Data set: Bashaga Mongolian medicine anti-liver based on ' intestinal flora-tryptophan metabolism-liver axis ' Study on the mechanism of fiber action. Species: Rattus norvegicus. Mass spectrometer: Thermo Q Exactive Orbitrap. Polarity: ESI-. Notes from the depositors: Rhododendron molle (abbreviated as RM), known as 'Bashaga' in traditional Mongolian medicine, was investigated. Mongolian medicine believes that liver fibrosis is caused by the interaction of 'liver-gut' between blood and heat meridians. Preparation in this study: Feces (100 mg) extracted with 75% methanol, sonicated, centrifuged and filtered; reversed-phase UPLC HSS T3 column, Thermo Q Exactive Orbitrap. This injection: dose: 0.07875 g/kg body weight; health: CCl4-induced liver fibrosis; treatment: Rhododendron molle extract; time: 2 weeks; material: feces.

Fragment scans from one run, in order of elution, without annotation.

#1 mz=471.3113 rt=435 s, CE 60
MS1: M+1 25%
over 50%: 61.987 89.976 160.930 292.727 385.382 471.311.

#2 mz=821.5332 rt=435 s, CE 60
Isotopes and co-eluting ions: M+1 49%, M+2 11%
over 50%: 147.025 156.894 358.969 374.156 385.857 577.305.

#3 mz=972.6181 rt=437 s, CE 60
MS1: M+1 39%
over 50%: 116.049 144.044. 15 to 50%: 71.987 100.098 131.037 146.059 210.133 270.290 341.091 524.976.

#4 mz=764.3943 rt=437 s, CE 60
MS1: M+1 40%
over 50%: 92.344 99.924. 15 to 50%: 63.049 67.743 85.166 95.632 560.015.

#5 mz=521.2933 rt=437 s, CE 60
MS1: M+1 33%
over 50%: 79.956 96.959. 15 to 50%: 78.957. up to 15%: 95.951 151.006 224.183 491.251.

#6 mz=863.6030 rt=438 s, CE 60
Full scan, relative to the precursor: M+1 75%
over 50%: 87.119 112.934 153.886 182.168 228.891 239.840 345.878 369.457.

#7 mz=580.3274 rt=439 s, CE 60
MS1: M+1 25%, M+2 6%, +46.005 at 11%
over 50%: 61.987 116.049 144.044. up to 15%: 146.060 332.282 518.153 538.341.

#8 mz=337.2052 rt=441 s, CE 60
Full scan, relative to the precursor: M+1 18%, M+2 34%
over 50%: 96.959. 15 to 50%: 79.956. up to 15%: 95.951.

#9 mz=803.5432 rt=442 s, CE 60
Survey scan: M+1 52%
over 50%: 64.931 69.033 286.970 320.325 626.158 649.959 685.931.

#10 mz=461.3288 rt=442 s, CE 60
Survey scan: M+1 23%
over 50%: 92.340. 15 to 50%: 50.575 50.587 60.626 79.956 121.368 152.063 199.558 214.232.

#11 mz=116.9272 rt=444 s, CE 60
over 50%: 99.924. up to 15%: 100.924 116.927.

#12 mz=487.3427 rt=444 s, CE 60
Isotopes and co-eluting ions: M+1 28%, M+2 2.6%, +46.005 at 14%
over 50%: 61.987 67.964 85.018 290.322 337.941 393.717 439.091.

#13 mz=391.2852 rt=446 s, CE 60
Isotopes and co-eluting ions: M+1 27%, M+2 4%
over 50%: 69.033 391.283. 15 to 50%: 57.033 242.950 261.820 327.269 333.676 343.263 345.279.

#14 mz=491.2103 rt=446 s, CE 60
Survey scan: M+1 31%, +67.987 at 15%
over 50%: 79.956 99.924 176.999 348.157. 15 to 50%: 96.092 97.916.

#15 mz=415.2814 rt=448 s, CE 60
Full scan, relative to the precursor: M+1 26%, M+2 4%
over 50%: 87.055 99.055. 15 to 50%: 72.044 74.023. up to 15%: 83.023 115.050 117.858 197.083 257.912 286.177 400.859.

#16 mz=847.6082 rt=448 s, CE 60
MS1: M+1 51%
over 50%: 70.084 358.892 391.965 521.274 684.313.

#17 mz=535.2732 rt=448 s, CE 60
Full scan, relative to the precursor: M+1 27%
over 50%: 96.959. 15 to 50%: 79.956. up to 15%: 51.960 61.987 150.098 208.102 492.255.

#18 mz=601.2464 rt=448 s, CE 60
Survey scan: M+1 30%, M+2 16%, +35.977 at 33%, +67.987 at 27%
over 50%: 92.345. 15 to 50%: 78.405 99.924 149.224 166.430 343.390. up to 15%: 51.387.

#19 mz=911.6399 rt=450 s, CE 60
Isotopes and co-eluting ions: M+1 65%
over 50%: 79.093 83.048 89.102 131.880 313.849 345.188 450.300 521.242 654.944.

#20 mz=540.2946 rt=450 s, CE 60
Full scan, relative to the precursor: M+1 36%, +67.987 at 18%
over 50%: 61.987. up to 15%: 149.176 308.132 326.170 349.969.

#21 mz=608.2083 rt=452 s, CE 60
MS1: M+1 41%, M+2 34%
over 50%: 61.987 103.919. 15 to 50%: 73.073 122.893 134.072 157.824 389.418 437.827.

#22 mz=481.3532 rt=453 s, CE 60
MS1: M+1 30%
over 50%: 92.344. 15 to 50%: 71.595 132.209.

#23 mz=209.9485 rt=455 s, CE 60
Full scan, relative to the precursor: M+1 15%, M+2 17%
over 50%: 61.987. up to 15%: 132.460 142.464 161.594 164.469.

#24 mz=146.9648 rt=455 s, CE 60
over 50%: 61.987.

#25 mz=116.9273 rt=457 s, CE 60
over 50%: 99.924. up to 15%: 100.924 116.927.

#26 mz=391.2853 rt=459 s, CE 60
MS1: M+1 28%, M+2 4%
over 50%: 69.033 293.368 391.283. 15 to 50%: 57.033 64.035 175.083 345.281.

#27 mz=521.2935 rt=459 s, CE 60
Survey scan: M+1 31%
over 50%: 78.958 79.956 96.959. up to 15%: 63.007 88.941 133.967 135.003 154.013 179.836 211.171 255.231 257.963 299.206 491.507 503.941.

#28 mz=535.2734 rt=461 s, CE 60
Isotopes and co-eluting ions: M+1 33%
over 50%: 96.959. 15 to 50%: 61.987 79.956. up to 15%: 78.958 95.951 179.099 424.153 519.252.

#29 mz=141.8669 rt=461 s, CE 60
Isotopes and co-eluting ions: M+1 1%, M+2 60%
over 50%: 92.340 92.345 105.520. 15 to 50%: 57.194 57.267 58.393 71.365 110.616 110.861.

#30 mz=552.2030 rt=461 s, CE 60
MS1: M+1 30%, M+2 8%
over 50%: 78.958. up to 15%: 61.987 62.963 96.958 99.924 115.919.
